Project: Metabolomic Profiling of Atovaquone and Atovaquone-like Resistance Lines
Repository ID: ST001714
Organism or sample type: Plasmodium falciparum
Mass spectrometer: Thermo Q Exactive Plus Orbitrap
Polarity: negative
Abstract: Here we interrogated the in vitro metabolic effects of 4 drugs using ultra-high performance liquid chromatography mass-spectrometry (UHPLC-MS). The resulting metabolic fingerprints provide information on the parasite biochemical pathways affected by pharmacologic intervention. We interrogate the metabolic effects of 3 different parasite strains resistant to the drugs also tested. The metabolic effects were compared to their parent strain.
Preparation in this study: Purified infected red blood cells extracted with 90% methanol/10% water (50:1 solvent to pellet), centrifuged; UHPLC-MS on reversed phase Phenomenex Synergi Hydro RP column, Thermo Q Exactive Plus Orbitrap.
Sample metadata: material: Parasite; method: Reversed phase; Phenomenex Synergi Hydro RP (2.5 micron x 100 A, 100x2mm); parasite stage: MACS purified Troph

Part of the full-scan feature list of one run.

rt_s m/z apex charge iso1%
1083 343.261 3.0e5 1 18
1083 497.360 1.9e5 - -
1083 495.344 1.4e5 1 32
1084 499.449 1.2e5 1 34
1086 302.198 7.2e5 1 18
1087 346.186 6.5e5 1 12
1087 455.350 4.4e5 1 26
1087 481.329 4.4e5 1 28
1087 489.295 3.1e5 1 27
1087 322.164 2.9e5 1 16
1087 345.189 2.9e5 1 9
1087 483.345 2.9e5 1 22
1087 367.297 2.9e5 1 22
1087 522.355 2.4e5 1 33
1087 354.266 1.6e5 1 24
1087 400.271 1.3e5 - -
1087 399.287 1.1e5 1 24
1087 484.339 1.1e5 - -
1087 538.386 1.1e5 1 50
1087 302.179 1.0e5 - -
1087 390.285 1.0e5 - -
1087 511.376 9.4e4 - -
1087 418.264 2.2e5 1 22
1087 295.203 2.1e5 - -
1087 566.454 1.3e5 1 40
1087 344.980 1.1e5 - -
1087 506.360 1.1e5 1 31
1087 369.276 1.1e5 1 21
1087 356.281 1.0e5 - -
1087 310.239 9.9e4 - -
1088 495.418 1.6e5 1 34
1088 432.280 1.1e5 - -
1088 451.319 7.0e5 1 28
1088 352.250 1.2e5 - -
1088 482.324 1.1e5 1 31
1088 340.286 1.0e5 1 26
1089 251.132 3.2e5 1 9
1089 286.239 3.1e5 1 19
1089 468.309 2.5e5 1 24
1089 328.286 1.4e5 1 22
1089 267.172 1.1e5 - -
1090 301.177 4.7e5 - -
1090 351.266 4.5e5 1 22
1090 452.314 9.7e4 - -
1090 438.287 1.5e5 1 23
1092 421.308 2.8e5 1 28
1092 292.153 2.5e5 1 16
1092 520.376 9.9e4 1 31
1092 282.948 1.5e5 - -
1093 478.279 9.0e4 - -
1093 536.371 2.7e5 - -
1093 335.170 2.3e5 1 13
1093 509.324 2.1e5 1 29
1094 456.298 2.4e5 1 27
1094 439.318 2.1e5 1 27
1094 333.219 1.5e5 1 21
1094 440.303 1.5e5 1 24
1094 334.173 1.2e5 - -
1094 724.414 1.1e5 1 39
1094 267.208 2.2e5 1 17
1095 566.334 1.5e5 1 27
1096 399.203 2.5e5 1 24
1096 528.355 1.5e5 1 29
1096 337.287 1.5e5 1 24
1096 525.355 4.4e5 1 32
1096 454.329 2.4e5 1 24
1096 473.324 1.7e5 1 25
1097 542.381 2.4e5 1 32
1097 286.166 4.3e5 1 15
1097 597.413 2.0e5 1 31
1097 404.227 1.9e5 1 17
1097 349.196 1.3e5 - -
1097 330.193 1.2e5 - -
1097 334.180 9.3e4 - -
1099 526.387 2.7e5 1 29
1099 428.314 2.4e5 1 27
1099 352.213 1.0e5 1 21
1100 270.244 2.5e5 - -
1100 301.213 1.4e5 1 19
1100 250.181 1.3e5 1 18
1100 307.155 1.1e5 - -
1100 356.281 9.7e4 - -
1100 354.193 9.9e4 - -
1100 335.211 9.4e4 - -
1101 298.275 3.4e5 1 21
1102 285.182 1.8e5 1 15
1102 294.244 1.7e5 1 21
1102 386.328 1.1e5 1 24
1102 313.120 9.6e4 - -
1102 356.208 4.1e5 1 19
1102 510.392 1.6e5 - -
1104 342.193 1.0e5 - -
1104 406.279 9.7e4 - -
1104 313.214 4.4e5 1 17
1104 937.242 1.9e5 1 54
1104 540.366 1.5e5 1 32
1104 468.117 1.5e5 - -
1104 344.208 9.1e4 - -
1105 284.151 2.4e5 1 16
1105 311.234 2.0e5 - -
1105 483.308 9.9e4 1 27
1107 252.197 4.7e5 1 16
1107 347.211 9.6e4 - -
1107 266.176 4.8e5 1 17
1107 509.360 4.8e5 1 28
1107 479.350 2.7e5 1 29
1107 267.208 2.7e5 1 18
1107 269.140 2.2e5 1 14
1107 538.386 1.9e5 1 34
1107 299.198 1.6e5 1 16
1107 324.182 1.3e5 - -
1108 312.182 4.2e5 1 21
1108 343.224 1.0e5 - -
1109 329.245 5.3e5 1 18
1109 393.349 1.6e5 1 28
1109 255.172 1.1e5 - -
1109 291.172 1.0e5 - -
1110 566.454 3.0e5 1 34
1110 453.370 2.4e5 1 28
1111 284.187 5.1e5 1 16
1111 272.187 4.8e5 1 17
1111 522.355 3.6e5 1 27
1111 523.339 2.7e5 1 31
1111 327.229 2.4e5 1 16
1111 264.161 1.2e5 - -
1111 295.203 5.1e5 - -
1111 358.205 1.3e5 - -
1111 378.190 1.3e5 - -
1111 580.434 1.0e5 1 35
1112 339.302 5.7e5 1 20
1112 329.191 2.2e5 - -
1112 375.279 2.0e5 1 20
1112 495.345 1.3e5 - -
1112 272.151 1.3e5 - -
1112 427.355 1.1e5 1 27
1112 264.197 6.4e5 1 18
1112 536.371 4.1e5 1 30
1112 325.214 2.9e5 1 18
1112 252.161 2.4e5 1 16
1112 350.234 1.0e5 - -
1113 306.192 4.7e5 1 16
1113 523.376 2.9e5 1 27
1113 394.976 2.1e5 - -
1113 451.318 1.5e5 1 28
1113 594.449 1.4e5 1 38
1113 537.391 1.3e5 - -
1114 467.313 7.0e5 1 28
1114 253.145 5.3e5 1 16
1114 322.164 5.1e5 1 15
1114 345.189 4.5e5 1 12
1114 580.470 3.9e5 1 37
1114 539.371 2.6e5 1 28
1114 503.311 2.1e5 1 26
1114 484.340 2.0e5 1 31
1114 489.295 1.8e5 1 25
1114 521.360 1.8e5 1 26
1114 487.339 1.1e5 1 32
1114 483.345 1.0e5 - -
1114 493.365 9.9e4 - -
1114 550.386 9.3e4 1 31
1114 400.271 9.0e4 - -
1114 537.355 5.3e5 1 28
1114 395.292 3.3e5 1 23
1114 399.287 2.9e5 1 21
1114 470.332 9.1e4 - -
1115 553.386 1.6e5 - -
1115 471.344 1.3e5 - -
1115 593.382 1.2e5 1 33
1115 580.397 1.2e5 1 35
1116 402.212 4.2e5 1 15
1116 359.292 4.2e5 - -
1116 339.229 4.0e5 1 20
1116 401.215 2.2e5 - -
1116 360.294 1.8e5 - -
1116 290.198 1.7e5 - -
1116 498.355 1.3e5 - -
1116 579.402 1.0e5 - -
1116 299.271 9.6e4 - -
1116 277.192 9.4e4 - -
1117 316.908 7.0e5 1 7
1117 341.209 2.2e5 - -
1117 322.899 9.1e4 - -
1117 315.265 6.8e5 - -
1117 373.141 1.1e5 - -
1117 554.381 1.1e5 - -
1118 384.312 1.4e5 1 23
1119 301.213 2.7e5 1 18
1119 372.276 2.1e5 1 21
1119 481.402 2.0e5 1 27
1119 540.402 1.9e5 1 30
1119 383.292 1.6e5 1 23
1119 262.181 1.3e5 - -
1119 316.269 1.2e5 - -
1119 379.224 1.2e5 - -
1119 434.311 1.1e5 - -
1119 281.187 1.1e5 - -
1119 388.271 1.0e5 - -
1119 441.370 9.9e4 - -
1119 422.292 9.6e4 - -
1119 341.985 9.3e4 - -
1120 305.174 3.5e5 1 16
1120 404.227 1.3e5 - -
1120 354.265 1.1e5 - -
1120 390.227 1.1e5 - -
1120 441.334 3.3e5 1 26
1120 356.281 1.7e5 1 18
1120 426.323 1.6e5 1 27
1120 410.292 1.0e5 - -
1121 300.182 3.1e5 1 17
1121 303.193 1.4e5 - -
1121 483.417 1.3e5 1 28
1121 424.307 2.8e5 1 26
1121 511.375 1.7e5 1 29
1121 442.318 1.1e5 - -
1122 425.339 5.7e5 1 27
1122 328.213 3.5e5 1 22
1122 269.140 1.8e5 - -
1122 371.292 1.3e5 - -
1122 318.184 1.3e5 - -
1122 293.187 1.2e5 - -
1122 318.229 1.1e5 - -
1122 310.167 9.9e4 - -
1122 255.172 9.7e4 - -
1122 582.449 9.4e4 1 38
1123 326.198 5.1e5 1 19
1123 401.339 4.9e5 1 24
1123 283.239 2.8e5 1 19
1123 257.187 2.8e5 - -
1123 319.216 2.0e5 1 19
1123 510.391 2.0e5 1 32
1123 387.236 1.0e5 - -
1124 388.233 2.2e5 1 16
1124 298.166 1.7e5 1 18
1124 317.208 1.5e5 - -
1124 351.229 9.4e4 - -
1124 371.256 3.4e5 1 21
1124 461.182 9.6e4 - -
1125 327.229 4.6e5 1 18
1125 311.234 2.2e5 1 16
1125 427.986 1.4e5 - -
1125 310.275 1.8e5 1 23
1126 366.302 6.2e5 1 25
1126 251.213 2.1e5 1 16
1126 347.211 9.6e4 - -
1127 304.213 1.3e5 - -
1128 315.229 5.7e5 1 16
1128 342.302 5.3e5 1 22
1128 252.197 2.8e5 1 18
1128 937.243 2.3e5 1 49
1128 255.208 1.9e5 - -
1128 251.096 1.9e5 - -
1128 337.286 1.5e5 1 22
1128 308.260 1.2e5 - -
1128 338.198 1.2e5 - -
1128 564.439 9.9e4 1 30
1128 302.197 6.4e5 1 16
1128 445.187 6.2e5 1 25
1128 397.307 6.0e5 1 23
1128 335.211 3.5e5 1 16
1128 373.263 2.0e5 1 25
1128 345.240 1.3e5 - -
1128 315.201 1.3e5 - -
1128 271.203 1.0e5 - -
1130 542.418 1.4e5 1 33
1130 541.386 1.4e5 1 30
1130 250.218 1.1e5 - -
1130 334.250 4.3e5 1 21
1130 348.201 3.8e5 1 15
1130 485.360 3.1e5 1 26
1130 469.329 3.0e5 1 30
1130 524.407 1.4e5 1 34
1131 368.317 3.4e5 1 25
1131 553.386 3.2e5 1 29
1131 324.179 2.2e5 - -
1131 318.192 1.6e5 1 35
1131 317.200 1.5e5 1 18
1131 508.376 1.2e5 1 32
1131 329.245 5.8e5 1 19
1131 416.227 2.4e5 1 21
1131 372.220 2.3e5 1 16
1131 347.205 1.9e5 - -
1131 537.355 1.6e5 1 36
1131 308.187 1.4e5 - -
1131 415.231 1.2e5 - -
1131 621.413 1.2e5 1 34
1131 301.250 1.0e5 - -
1132 294.171 2.5e5 1 16
1132 357.276 2.3e5 1 22
1132 392.206 1.8e5 1 19
1132 434.311 1.3e5 - -
1133 319.216 2.0e5 - -
1133 457.402 9.8e4 1 31
1134 365.245 4.7e5 1 23
1134 381.276 4.2e5 1 24
1134 467.109 2.9e5 2 43
1134 444.973 2.7e5 - -
1135 374.309 6.9e5 1 21
1135 267.160 2.1e5 1 18
1135 394.294 2.1e5 - -
1135 362.255 1.9e5 1 20
1135 418.316 1.8e5 1 22
1135 373.312 1.7e5 - -
1135 332.244 1.5e5 - -
1135 346.260 1.4e5 - -
1135 295.155 1.1e5 - -
1135 526.459 1.0e5 - -
1135 541.459 1.7e5 1 35
1136 395.328 3.2e5 1 22
1136 275.187 2.1e5 1 16
1136 384.312 1.4e5 - -
1136 269.140 1.3e5 - -
1137 579.511 3.5e5 1 39
1137 455.313 3.2e5 1 21
1137 264.137 1.6e5 - -
1137 521.360 1.5e5 - -
1137 577.423 1.3e5 - -
1137 493.365 5.5e5 1 29
1137 302.189 4.5e5 1 25
1137 408.312 1.7e5 1 26
1137 330.184 1.4e5 - -
1137 382.260 1.2e5 - -
1137 483.344 1.1e5 - -
1138 451.318 1.0e5 - -
1138 521.396 1.6e5 1 33
1139 385.308 3.9e5 1 24
1139 509.396 3.4e5 1 26
1139 399.250 2.3e5 1 22
1139 323.234 1.9e5 1 24
1139 550.386 1.5e5 1 32
1139 301.221 1.3e5 - -
1140 284.223 4.8e5 1 18
1140 353.281 4.2e5 1 21
1140 320.200 1.5e5 - -
1140 525.391 1.4e5 - -
1140 426.323 1.3e5 1 28
1140 537.391 1.2e5 - -
1140 359.211 9.8e4 - -
1140 316.249 6.9e5 1 18
1140 381.240 9.9e4 - -
1141 374.245 1.7e5 1 30
1141 308.235 1.2e5 - -
1141 357.240 3.4e5 1 20
1141 434.266 3.3e5 1 28
1141 407.256 2.1e5 1 24
1141 526.386 1.9e5 1 30
1142 286.203 4.3e5 - -
1142 314.234 3.8e5 1 19
1142 522.355 2.8e5 1 31
1142 297.219 2.6e5 - -
1142 335.211 2.6e5 - -
1142 331.180 2.4e5 1 20
1142 279.208 2.2e5 1 18
1142 352.250 2.2e5 1 15
1142 368.245 1.9e5 - -
1142 372.239 1.8e5 1 21
1142 253.145 1.8e5 - -
1142 285.219 1.4e5 - -
1142 456.017 1.2e5 - -
1142 382.224 1.0e5 - -
1142 341.209 9.6e4 - -
1142 355.224 3.5e5 1 22
1142 318.229 2.5e5 1 19
1142 563.407 1.2e5 - -
1143 330.229 4.6e5 1 19
1143 444.054 2.3e5 - -
1143 309.171 2.3e5 1 18
1143 592.397 2.0e5 1 35
1143 366.229 1.6e5 1 24
1143 460.029 1.2e5 - -
1143 594.412 1.2e5 - -
1144 402.007 4.6e5 1 8
1144 935.226 4.5e5 - -
1144 402.212 4.0e5 1 17
1144 401.215 2.1e5 - -
1144 391.978 1.8e5 - -
1144 579.402 1.7e5 1 30
1144 596.428 1.6e5 1 39
1144 378.190 1.3e5 - -
1144 590.370 1.1e5 1 40
1145 311.975 2.5e5 - -
1145 309.219 4.4e5 1 18
1145 278.176 2.9e5 1 18
1145 936.229 2.3e5 - -
1145 318.192 1.7e5 - -
1145 349.226 1.5e5 - -
1145 258.207 1.4e5 - -
1145 346.224 1.3e5 - -
1145 510.391 1.2e5 - -
1145 362.217 1.1e5 - -
1145 399.201 1.0e5 - -
1145 372.220 1.0e5 - -
1145 279.160 9.0e4 - -
1146 283.239 6.9e5 1 18
1146 374.309 5.7e5 1 18
1146 319.216 4.0e5 1 14
1146 371.292 3.6e5 1 18
1146 384.243 3.4e5 1 21
1146 396.323 3.4e5 1 22
1146 423.323 3.3e5 1 25
1146 645.460 2.9e5 1 39
